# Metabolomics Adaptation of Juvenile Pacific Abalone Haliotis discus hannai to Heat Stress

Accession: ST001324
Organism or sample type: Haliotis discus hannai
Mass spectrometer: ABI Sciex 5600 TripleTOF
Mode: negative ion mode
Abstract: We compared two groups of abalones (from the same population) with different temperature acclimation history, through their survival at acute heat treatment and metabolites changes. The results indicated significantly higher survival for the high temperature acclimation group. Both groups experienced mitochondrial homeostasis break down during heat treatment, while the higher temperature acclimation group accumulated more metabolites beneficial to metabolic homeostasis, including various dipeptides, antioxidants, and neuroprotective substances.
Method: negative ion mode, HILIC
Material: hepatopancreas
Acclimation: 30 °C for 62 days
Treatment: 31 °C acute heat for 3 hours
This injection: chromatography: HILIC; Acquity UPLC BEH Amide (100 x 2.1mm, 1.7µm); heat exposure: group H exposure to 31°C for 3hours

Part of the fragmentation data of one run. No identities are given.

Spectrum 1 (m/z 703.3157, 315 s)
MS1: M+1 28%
strong (>30%): 61.9890 125.0407
medium (5-30%): 123.9963 133.0132 141.0701 165.0387 168.0310 175.0227 196.0571 215.1072 222.0463 250.0925 251.0980 255.1111 259.0475 278.0670 306.0424 327.1078 333.1310 347.0681 375.0882 379.0122 404.0915 424.2064 507.9318 512.3723 516.1807 527.1609 530.1110 530.2468 533.2379 538.2308 553.2068 558.2424 565.2668 685.2905

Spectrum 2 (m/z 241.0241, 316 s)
strong (>30%): 59.0139 78.9630 83.0505 96.9728 99.0038 114.9747 141.0701 225.0235
medium (5-30%): 62.9676 69.0375 76.9874 85.0280 101.0106 102.9719 111.0459 113.0391 114.0529 117.0195 120.9667 125.0753 126.9019 131.9360 137.0532 138.0322 138.9848 145.0993 149.0926 158.9576 161.0338 163.0786 165.0116 178.0419 179.1085 208.9867 220.9817 241.0244

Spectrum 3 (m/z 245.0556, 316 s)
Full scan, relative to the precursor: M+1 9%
strong (>30%): 78.9580 153.0011
medium (5-30%): 82.9724 96.9728 171.0060
weak (<5%): 58.0302 59.0150 59.9732 60.9939 61.9901 66.0373 79.9903 80.9129 84.9788 87.0078 100.9894 102.0570 113.0242 115.0004 118.0769 122.9813 124.0057 129.0161 130.0654 137.0170 137.9925 138.9467 148.9743 150.9740 156.9477 158.9611 161.0908 166.9888 181.0150 185.1048 216.9890

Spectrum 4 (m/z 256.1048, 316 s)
strong (>30%): 124.0073
medium (5-30%): 59.0160 60.9862 61.9890 78.9592 79.9576 80.9660 82.0304 88.0425 96.0189 96.9645 97.9286 108.0469 109.0249 111.0148 112.0105 123.0187 127.0492 129.0688 136.0056 138.0701 140.0139 141.0684 145.0587 152.0378 152.9906 166.0151 168.1021 171.0042 174.0257 179.1142 194.0943 210.0688 211.1212 220.1469 228.9255

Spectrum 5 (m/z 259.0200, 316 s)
strong (>30%): 59.0139 60.9917 72.9734 78.9180 79.9563 80.9686 116.9587 124.0073 125.0737 130.0445 132.0635 133.9956 151.0224 158.9735 185.0206 196.9889 197.1290 199.1744
medium (5-30%): 42.9993 57.0336 61.9669 70.0324 70.9989 84.0447 85.0526 86.0366 98.0608 109.0263 111.0844 113.0257 114.0469 114.9702 116.0653 126.0138 131.0851 139.0494

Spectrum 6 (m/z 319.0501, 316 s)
strong (>30%): 61.9890
medium (5-30%): 59.0085 72.9974 87.0078 96.9576 114.0199 119.9765 124.0042 141.0684 155.0538 165.0333 199.1724
weak (<5%): 42.9975 45.9939 60.9895 70.0348 72.0567 73.9683 89.0249 95.0259 110.0191 111.0148 132.0910 132.9808 135.0567 138.0239 149.0360 153.0515 163.0480 174.0294 179.0559 187.0966 198.9305 208.9806 213.0654 214.1046

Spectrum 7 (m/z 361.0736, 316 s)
strong (>30%): 59.0139 110.9822 135.0338
medium (5-30%): 60.9950 61.9890 72.0221 72.9722 78.9605 82.0304 87.0537 89.0210 103.0518 113.0690 124.0026 126.0059 127.0349 129.0512 130.0574 133.0489 134.0444 136.0449 139.0444 140.0521 141.0684 143.0818 152.9941 163.0427 169.0655 170.1013 173.0631 179.0634 180.0803 181.0566 187.1024 196.9849 236.8645

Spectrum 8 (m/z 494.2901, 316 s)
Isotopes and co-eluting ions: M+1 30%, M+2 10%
strong (>30%): 124.0073
weak (<5%): 56.9795 60.9939 61.9890 79.9576 80.9635 118.0464 122.9735 124.1216 126.0548 129.0193 130.0461 131.0320 135.0338 138.9715 141.0651 142.0516 146.0573 168.0492 202.0765 296.1450 297.9640 306.0818 318.1472 324.0928 331.2127 335.9224 341.1220 345.0838 346.1158 352.2184 361.0610 361.1705 369.0435 371.6667 373.1801

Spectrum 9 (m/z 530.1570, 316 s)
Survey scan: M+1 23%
strong (>30%): 61.9890 125.0344
medium (5-30%): 195.0038 299.2000 306.0547 404.0858
weak (<5%): 62.9174 78.9580 114.0214 124.0136 141.0451 145.0486 154.0406 159.0019 170.0408 172.0257 176.9989 192.0343 205.1023 226.1021 318.1522 329.1010 341.1142 365.0856 373.1855 383.0858 384.9364 391.1984 398.1556 407.8148 419.0815 426.0695 429.8634 434.2859 450.1697 512.2515

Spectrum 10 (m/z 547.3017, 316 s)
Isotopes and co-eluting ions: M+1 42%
strong (>30%): 61.9945 87.0052 94.9848 125.0344 275.0849 319.1004 332.1212 415.1924 457.2669 459.2103 484.3196 503.2394 530.1207
medium (5-30%): 147.0560 162.0250 172.1012 174.0851 179.0615 326.2061 335.2016 336.1388 337.1418 339.0022 339.1937 351.0089 358.1829 367.0215 367.1642 370.1079 402.2686 404.0745 413.0304 426.9982 429.3799 443.2966 444.1195

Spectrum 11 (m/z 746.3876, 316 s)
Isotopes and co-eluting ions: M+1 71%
strong (>30%): 135.9711 141.0701 142.0499 145.0502 172.0699 184.0699 187.0351 208.0066 243.1103 282.9059 317.1128 330.9749 340.1468 359.1490 364.1545 410.1253 415.2010 461.2211 464.5621 484.3289 547.2798 559.2223 564.0347 576.2554 579.3090 586.3657 603.2277 606.2827 607.6052 611.3069 621.1550 621.2600 638.8047 639.3909 641.8737 646.1532

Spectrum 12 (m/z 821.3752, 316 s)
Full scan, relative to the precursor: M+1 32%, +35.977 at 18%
strong (>30%): 81.0343 89.0263 113.0257 124.0120 127.0412 145.0587 161.0480 179.0540 191.0540 193.0717 277.0860 321.1043 463.1909 585.9949 663.1132 675.2513 746.3557
medium (5-30%): 72.9938 83.0493 85.0293 85.9167 97.0309 101.0275 174.0480 178.1037 622.9705 652.2977 656.3093 661.0051 661.2147 661.8327 682.8610 686.2068 701.2974 704.2293 733.2833

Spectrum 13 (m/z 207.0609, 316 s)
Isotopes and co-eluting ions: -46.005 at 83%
strong (>30%): 55.0193 58.0292 59.0171 61.9890 67.0196 71.0179 72.9926 80.9686 87.0144 89.0223 91.0491 93.0567 99.0527 106.0303 109.0308 114.9687 120.0319 137.0318 142.9440 143.0465 145.0536 162.0626 163.0517

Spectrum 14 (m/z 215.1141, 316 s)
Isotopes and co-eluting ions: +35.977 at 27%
strong (>30%): 41.0112 41.9989 55.0381 59.0139 61.9901 65.0169 72.9878 74.0336 85.0397 88.0425 96.9673 98.0218 101.0205 107.0602 116.9511 119.0409 125.0659 126.0232 127.0840 130.0413 142.9239 151.0017 153.0654 155.0171 171.0704 197.1033

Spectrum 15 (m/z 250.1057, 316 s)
strong (>30%): 42.0007 54.0325 58.0270 59.0150 61.9868 66.0362 70.0266 75.0077 78.0354 80.9660 82.0343 84.0422 87.0393 88.0425 96.0396 98.0580 99.0038 100.0370 112.0418 116.0380 123.0265 124.0026 126.0501 131.0433 133.0748 135.0795 136.0449 137.9892 140.0372 141.0451 151.0207 162.0590 165.0496 175.0748 205.1224 206.0513

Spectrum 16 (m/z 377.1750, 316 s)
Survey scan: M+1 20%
strong (>30%): 61.9879 87.0157 98.0636 144.0652 170.0481
medium (5-30%): 59.0160 86.0288 94.0285 95.0314 106.0318 111.0755 119.9657 121.0611 124.0026 126.0564 136.0334 141.0184 151.0742 155.0346 158.0005 166.0350 177.0046 178.0456 181.0453 188.9369 201.0789 213.1065 214.0718 219.0827 220.1449 221.0674 226.0852 243.0468 250.0748 259.1493 264.1022

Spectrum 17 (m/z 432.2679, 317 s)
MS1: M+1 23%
strong (>30%): 61.9879
medium (5-30%): 96.9604
weak (<5%): 45.9920 59.0117 78.9168 79.9551 87.0052 90.9995 98.0608 99.0220 122.0371 124.0026 126.0280 127.0492 141.0918 142.0533 143.0634 144.0315 149.0738 150.0586 170.0500 179.0502 270.1196 283.1636 287.1313 292.1441 293.1129 310.0950 316.0077 319.9747 334.2221 344.1577 352.2422 384.1456 386.8911 402.1700

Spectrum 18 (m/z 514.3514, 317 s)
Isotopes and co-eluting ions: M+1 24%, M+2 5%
strong (>30%): 61.9879
weak (<5%): 452.3311

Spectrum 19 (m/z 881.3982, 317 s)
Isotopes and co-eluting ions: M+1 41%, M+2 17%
strong (>30%): 113.0227 145.0503 161.0463 193.0737 277.0930 321.1194 675.2661 821.3448
medium (5-30%): 101.0275 102.1309 109.0249 114.0184 127.0349 128.8996 143.0314 280.3118 302.1021 304.0372 319.1130 463.1638 481.1795 515.2106 547.2306 604.9099 621.2671 641.1014 642.0019 657.0296 661.2292 683.8750 689.2104 722.1494 724.5154 732.8648 756.2706 863.2938

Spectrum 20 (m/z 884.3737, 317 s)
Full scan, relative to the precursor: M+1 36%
strong (>30%): 61.9890
medium (5-30%): 146.0523 161.0534 277.0883 321.0943 515.1946 547.2208 675.2952 881.2650 881.4653
weak (<5%): 195.0804 205.0117 278.1069 322.1225 327.0952 333.0567 589.9307 644.1330 676.1829 678.2784 680.8282 688.9965 698.3012 704.3525 708.8052 716.3228 718.7998 753.1281 754.4012 755.3047 759.3422 764.0856 775.3453 786.2894 787.0895 800.1141

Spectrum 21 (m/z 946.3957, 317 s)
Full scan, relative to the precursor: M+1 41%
strong (>30%): 124.0058
medium (5-30%): 122.9813 884.3005
weak (<5%): 61.9901 179.0596 206.0049 209.0212 212.1147 257.1330 262.1122 292.1585 377.1432 384.1043 506.0744 518.2581 526.9642 551.9648 564.9061 635.1765 644.8108 646.7857 780.3151 786.9673 788.0164 788.8529 804.1658 804.9591 810.0826 819.1755 842.4865 848.7266 848.9681 881.3276 884.6014 884.8397 943.3551

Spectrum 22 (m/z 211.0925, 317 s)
strong (>30%): 59.0128 59.9862 62.9632 65.0033 71.0167 73.0274 78.9617 85.0241 87.0026 96.9700 110.0058 112.0165 114.0499 116.0713 119.0348 121.0765 123.0093 127.0508 139.0511 140.0272 151.0880 155.0083

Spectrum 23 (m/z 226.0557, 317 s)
strong (>30%): 41.9962 61.9868 83.0467 208.1586
medium (5-30%): 45.9959 59.0128 73.0322 80.0355 80.9142 82.0254 84.0409 111.0563 113.0257 122.0635 125.9996 138.0470 141.0651 150.0086 154.0702

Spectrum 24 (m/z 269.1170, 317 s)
strong (>30%): 41.0013 59.0150 73.0298 81.0381 83.0160 89.0249 95.0464 97.0656 101.0205 107.0602 111.0059 112.0031 113.0332 120.0550 122.0402 123.0421 125.0046 128.0300 134.0753 136.0810 139.0743 140.0105 142.0549 154.0598 180.0765 181.0585 183.0551 187.1005 188.9890 197.0481 198.0099 207.1320 225.1290 242.0116 251.1693

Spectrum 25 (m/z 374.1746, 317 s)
strong (>30%): 61.9923 87.0104 126.0532
medium (5-30%): 59.9677 89.0395 91.0263 125.0015 136.0531 141.0117 142.0482 170.0463 171.0355 173.0576 174.9799 186.0773 188.9465 192.0927 205.9525 211.1232 232.0104 246.9820 252.0320 259.0588 264.0360 268.1807 278.1725 282.1052 283.9919 298.0683 300.1049 305.2440 312.1549 355.9814 356.1087

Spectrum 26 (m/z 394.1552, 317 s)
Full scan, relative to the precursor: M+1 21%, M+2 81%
strong (>30%): 71.0120 72.9914 79.9589 95.0177 113.0212 122.9719 124.0058 189.0412 207.0551 214.0677 331.9907 356.2122
medium (5-30%): 55.0235 59.0139 61.9890 63.9932 73.9502 80.9104 82.0254 83.0121 85.0293 97.0448 103.0062 114.0289 121.0642 126.0012 133.0148 144.0197 147.0713 153.0497 156.0406 177.0382 181.0963 183.0932 197.0363 203.0506

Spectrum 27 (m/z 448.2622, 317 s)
strong (>30%): 61.9879
medium (5-30%): 64.9705 70.0324 87.0091 100.0454 114.0169 118.9919 124.0089 126.0185 136.0482 138.0041 142.0382 154.0475 170.0463 171.0814 215.1114 224.9962 226.0133 226.1295 244.9060 257.1465 259.0882 275.1572 284.0843 290.0869 293.1057 298.1338 302.1778 308.9948 327.0926 333.0798 342.1143 350.0170 356.0742 385.1323 387.9477

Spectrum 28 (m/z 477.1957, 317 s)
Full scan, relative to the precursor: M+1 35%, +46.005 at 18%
strong (>30%): 59.0150 78.9230 89.0236 101.0219 119.0363 122.9766 124.0089 126.0248 138.0553 141.0618 145.0977 154.0493 156.9882 166.0441 168.0511 170.0426 172.1123 183.0856 185.0627 236.9165 256.0930 274.0975 295.1181 304.1181 305.0918 314.0696 317.2055 323.2509 330.0067 357.0455 378.9739 384.1153 386.2307 387.1565 397.2561 433.1154

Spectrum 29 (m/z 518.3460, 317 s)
strong (>30%): 61.9868
medium (5-30%): 85.0319 87.0196 89.0263 103.0090 118.0525 130.0894 139.0262 141.0217 142.0516 143.0734 145.0621 149.0498 158.9895 163.0840 168.0565 183.1388 185.0952 189.0934 194.1119 254.0820 255.1628 256.0413 260.0391 261.0213 271.1044 283.9966 292.1081 310.0530 311.1700 322.9983 327.1053 327.8581 446.1031 455.2858 477.1559

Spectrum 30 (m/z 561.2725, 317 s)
strong (>30%): 42.9229 61.9890 101.0261 113.0257 153.0967 161.0481 165.0911 168.0419 169.0637 170.0426 172.9522 223.0799 241.0965 271.0420 283.0194 286.1677 297.0938 299.0469 303.9123 307.1276 309.0689 326.1199 337.9060 339.1238 355.1573 363.1308 365.0588 381.0724 384.1814 398.0351 432.1829 442.0312 457.2850 525.2011 543.2404 561.2646
